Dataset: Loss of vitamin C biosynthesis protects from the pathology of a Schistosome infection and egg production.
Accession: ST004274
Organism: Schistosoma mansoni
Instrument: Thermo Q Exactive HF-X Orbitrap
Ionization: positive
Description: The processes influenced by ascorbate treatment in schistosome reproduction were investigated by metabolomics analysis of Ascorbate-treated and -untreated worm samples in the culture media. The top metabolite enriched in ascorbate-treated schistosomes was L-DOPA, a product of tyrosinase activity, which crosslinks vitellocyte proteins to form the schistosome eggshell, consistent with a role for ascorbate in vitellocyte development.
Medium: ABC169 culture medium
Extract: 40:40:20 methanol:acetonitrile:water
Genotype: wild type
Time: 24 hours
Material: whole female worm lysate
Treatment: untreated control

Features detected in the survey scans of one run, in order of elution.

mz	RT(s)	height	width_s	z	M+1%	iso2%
125.107	492	1.4e5	10	-	-	-
332.143	492	1.4e5	7	-	-	-
100.075	492	1.4e5	11	-	-	-
381.078	493	2.0e6	13	1	14	6
194.117	493	4.1e5	30	-	-	-
149.057	493	4.1e5	7	-	-	-
258.144	493	3.6e5	8	-	-	-
368.027	493	3.4e5	10	-	-	-
301.186	493	3.2e5	11	-	-	-
951.265	493	3.2e5	15	-	-	-
412.112	493	3.0e5	7	-	-	-
329.192	493	2.2e5	15	-	-	-
346.330	493	2.1e5	13	-	-	-
344.084	493	2.1e5	8	-	-	-
208.169	493	1.7e5	6	-	-	-
131.033	493	1.6e5	8	-	-	-
77.022	493	1.5e5	9	-	-	-
147.587	493	1.4e5	6	-	-	-
208.990	493	1.4e5	23	-	-	-
287.207	493	1.3e5	10	-	-	-
118.110	493	1.2e5	22	-	-	-
77.870	493	9.7e4	11	-	-	-
490.174	494	2.7e5	8	-	-	-
576.191	494	1.5e5	15	-	-	-
328.110	494	1.4e5	9	-	-	-
353.076	494	1.3e5	7	-	-	-
213.122	494	1.3e5	11	-	-	-
271.089	494	1.2e5	7	-	-	-
336.139	494	1.0e5	13	-	-	-
249.107	496	1.1e6	11	-	-	-
148.072	496	5.2e5	5	-	-	-
148.067	496	5.1e5	7	-	-	-
146.980	496	3.9e5	21	-	-	-
192.024	496	3.9e5	8	-	-	-
148.045	496	3.4e5	11	-	-	-
148.047	496	3.1e5	9	-	-	-
212.100	496	2.6e5	13	-	-	-
227.102	496	2.5e5	13	-	-	-
207.998	496	1.8e5	11	-	-	-
212.152	496	1.6e5	22	-	-	-
390.010	496	9.9e4	13	-	-	-
170.092	497	1.5e6	65	-	-	-
194.084	497	2.2e5	9	-	-	-
994.841	497	1.9e5	16	-	-	-
367.065	497	1.4e5	13	-	-	-
286.150	498	2.8e5	7	-	-	-
186.123	498	2.4e5	21	-	-	-
212.089	498	2.1e5	13	-	-	-
272.134	498	1.3e5	5	-	-	-
295.095	498	1.3e5	7	-	-	-
303.176	499	5.4e5	18	-	-	-
118.089	499	1.9e5	5	-	-	-
126.102	499	1.7e5	15	-	-	-
707.823	499	1.6e5	17	2	78	-
136.075	499	7.3e4	11	-	-	-
310.112	499	7.0e4	6	-	-	-
347.166	500	1.3e5	9	-	-	-
101.071	500	1.2e5	11	-	-	-
116.068	500	1.0e5	16	-	-	-
89.079	500	7.2e4	10	-	-	-
262.150	501	7.1e5	11	-	-	-
331.095	501	4.9e5	38	-	-	-
414.319	501	1.3e5	7	-	-	-
372.187	501	1.1e5	7	-	-	-
810.597	501	9.3e4	24	-	-	-
88.039	502	1.7e6	7	-	-	-
74.024	502	4.0e5	7	-	-	-
264.039	502	1.6e5	7	-	-	-
168.068	502	9.6e4	8	-	-	-
546.238	502	6.8e4	9	-	-	-
250.093	504	2.3e6	22	1	8	-
298.095	504	6.9e5	19	1	13	-
72.081	504	6.7e5	22	-	-	-
212.086	504	3.9e5	10	-	-	-
178.008	504	3.1e5	9	-	-	-
193.982	504	2.3e5	8	-	-	-
70.066	504	2.2e5	7	-	-	-
72.081	504	2.1e5	16	-	-	-
177.061	504	1.5e5	6	-	-	-
273.118	504	1.4e5	19	-	-	-
994.505	504	1.3e5	10	-	-	-
129.102	504	1.1e5	53	-	-	-
116.034	504	9.4e4	10	-	-	-
224.127	504	7.8e4	13	-	-	-
99.785	504	6.4e4	10	-	-	-
511.095	505	8.6e5	8	1	15	-
201.086	505	5.9e5	9	-	-	-
328.124	505	3.4e5	16	-	-	-
289.161	505	3.1e5	10	-	-	-
533.076	505	2.0e5	9	-	-	-
527.068	505	1.9e5	13	-	-	-
199.043	505	1.7e5	8	-	-	-
199.107	505	1.3e5	15	-	-	-
248.058	505	1.0e5	26	-	-	-
164.073	505	1.0e5	15	-	-	-
378.070	505	9.4e4	11	-	-	-
215.017	505	9.0e4	9	-	-	-
593.085	505	8.4e4	7	-	-	-
731.361	506	6.2e5	23	2	77	-
124.039	506	1.7e5	8	-	-	-
128.953	506	1.1e5	7	-	-	-
182.081	506	1.1e5	16	-	-	-
167.081	506	9.3e4	15	-	-	-
252.143	506	9.1e4	10	-	-	-
430.088	506	6.7e4	8	-	-	-
259.092	507	5.5e5	8	-	-	-
732.365	507	2.1e5	24	2	48	-
401.149	507	1.4e5	23	-	-	-
90.057	507	1.0e5	13	-	-	-
310.200	507	8.5e4	14	-	-	-
205.081	508	1.8e6	9	-	-	-
122.027	508	1.5e5	18	-	-	-
284.994	508	1.4e5	11	-	-	-
275.134	508	1.2e5	8	-	-	-
130.159	508	9.4e4	9	-	-	-
312.177	508	8.1e4	9	-	-	-
167.048	508	7.2e4	11	-	-	-
353.025	509	1.3e5	6	-	-	-
333.168	509	9.8e4	11	-	-	-
234.144	510	1.4e6	18	1	9	-
331.044	510	8.9e5	10	-	-	-
99.055	510	3.1e5	24	-	-	-
227.063	510	2.6e5	9	-	-	-
115.086	510	1.3e5	24	-	-	-
156.070	510	1.3e5	13	-	-	-
267.107	510	1.3e5	29	-	-	-
762.275	510	1.2e5	8	-	-	-
459.207	510	9.6e4	8	-	-	-
275.170	512	1.4e6	9	1	8	-
278.986	512	7.0e5	10	-	-	-
261.155	512	6.6e5	11	-	-	-
284.170	512	4.3e5	14	-	-	-
252.047	512	2.6e5	17	-	-	-
372.070	512	2.1e5	10	-	-	-
263.060	512	2.0e5	17	-	-	-
285.118	513	1.0e6	10	-	-	-
263.012	513	7.9e5	11	-	-	-
241.079	513	3.5e5	8	-	-	-
257.052	513	2.7e5	8	-	-	-
742.852	513	2.3e5	8	-	-	-
136.021	513	1.5e5	9	-	-	-
742.353	513	1.5e5	13	-	-	-
730.235	513	1.5e5	13	-	-	-
933.312	513	1.2e5	10	-	-	-
110.050	513	1.1e5	24	-	-	-
213.094	513	8.5e4	15	-	-	-
510.159	513	7.8e4	15	-	-	-
249.107	514	2.1e6	8	1	7	-
271.103	514	5.6e5	16	-	-	-
156.073	514	3.9e5	14	-	-	-
231.097	514	3.7e5	8	-	-	-
271.089	514	2.9e5	8	-	-	-
235.080	514	2.7e5	13	-	-	-
287.063	514	2.0e5	6	-	-	-
105.042	514	1.9e5	22	-	-	-
358.134	514	1.4e5	10	-	-	-
405.198	514	1.4e5	29	-	-	-
111.068	514	1.2e5	15	-	-	-
290.145	515	1.0e6	9	-	-	-
319.160	515	3.4e5	9	-	-	-
225.397	515	2.1e5	25	-	-	-
369.124	515	2.0e5	9	-	-	-
142.026	515	1.9e5	7	-	-	-
336.139	515	1.5e5	8	-	-	-
305.163	515	1.5e5	16	-	-	-
398.151	515	1.4e5	21	-	-	-
472.155	515	1.3e5	10	-	-	-
96.063	515	1.2e5	27	-	-	-
414.125	515	1.1e5	7	-	-	-
315.066	515	1.0e5	7	-	-	-
118.084	515	9.7e4	8	-	-	-
590.424	515	6.5e4	7	-	-	-
391.100	516	6.8e5	8	-	-	-
407.073	516	5.7e5	10	-	-	-
79.990	516	3.9e5	15	-	-	-
245.076	516	2.7e5	13	-	-	-
347.228	516	2.3e5	8	-	-	-
409.110	516	1.8e5	6	-	-	-
218.124	516	1.3e5	11	-	-	-
156.092	516	1.0e5	14	-	-	-
911.333	516	8.6e4	14	-	-	-
185.092	516	7.8e4	9	-	-	-
173.092	516	7.1e4	17	-	-	-
149.071	516	6.3e4	14	-	-	-
383.115	517	2.5e6	9	-	-	-
191.066	517	6.4e5	7	-	-	-
157.073	517	3.3e5	23	-	-	-
273.047	517	2.5e5	10	-	-	-
390.104	517	2.4e5	8	-	-	-
279.154	517	2.3e5	11	-	-	-
236.072	517	1.8e5	16	-	-	-
292.102	517	1.7e5	15	-	-	-
341.105	517	1.5e5	8	-	-	-
950.706	517	1.3e5	13	-	-	-
100.021	517	1.2e5	7	-	-	-
285.087	517	8.6e4	8	-	-	-
143.081	517	8.4e4	15	-	-	-
361.182	517	6.4e4	7	-	-	-
194.081	517	6.0e4	11	-	-	-
235.092	518	2.3e6	15	1	9	-
